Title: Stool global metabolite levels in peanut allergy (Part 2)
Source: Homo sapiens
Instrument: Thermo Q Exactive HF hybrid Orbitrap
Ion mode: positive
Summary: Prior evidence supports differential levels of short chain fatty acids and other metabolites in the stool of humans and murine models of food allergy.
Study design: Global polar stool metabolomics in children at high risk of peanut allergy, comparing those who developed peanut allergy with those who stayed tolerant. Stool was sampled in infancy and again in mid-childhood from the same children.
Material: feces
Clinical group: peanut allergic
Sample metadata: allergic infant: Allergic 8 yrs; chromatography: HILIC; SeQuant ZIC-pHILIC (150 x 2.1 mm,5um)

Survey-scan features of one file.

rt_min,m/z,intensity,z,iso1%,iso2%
7.50,222.096,9.9e4,-,-,-
7.50,429.208,9.8e4,-,-,-
7.50,227.103,9.6e4,-,-,-
7.53,154.050,4.7e5,-,-,-
7.53,326.146,2.9e5,-,-,-
7.53,213.099,2.5e5,-,-,-
7.53,290.122,2.4e5,-,-,-
7.53,188.103,2.2e5,-,-,-
7.53,159.009,2.1e5,-,-,-
7.53,123.041,1.9e5,-,-,-
7.53,192.124,1.7e5,-,-,-
7.53,284.133,1.5e5,-,-,-
7.53,244.130,1.4e5,-,-,-
7.53,258.144,1.2e5,-,-,-
7.53,138.026,1.2e5,-,-,-
7.53,328.162,9.2e4,-,-,-
7.53,477.236,9.1e4,-,-,-
7.55,217.098,4.3e5,-,-,-
7.55,246.146,3.7e5,-,-,-
7.55,476.236,3.6e5,1,17,-
7.55,268.120,3.4e5,-,-,-
7.55,244.140,2.6e5,-,-,-
7.55,221.092,2.4e5,-,-,-
7.55,258.135,2.0e5,-,-,-
7.55,325.141,1.9e5,-,-,-
7.55,275.075,1.9e5,-,-,-
7.55,249.096,1.5e5,-,-,-
7.55,174.088,1.4e5,-,-,-
7.55,273.115,1.3e5,-,-,-
7.55,174.023,1.3e5,-,-,-
7.55,282.153,1.3e5,-,-,-
7.55,180.160,1.2e5,-,-,-
7.55,347.122,1.1e5,-,-,-
7.55,126.055,9.6e4,-,-,-
7.57,217.097,3.6e5,-,-,-
7.57,178.108,3.4e5,-,-,-
7.57,275.072,2.7e5,-,-,-
7.57,223.072,2.6e5,-,-,-
7.57,268.122,2.3e5,-,-,-
7.57,181.097,2.1e5,-,-,-
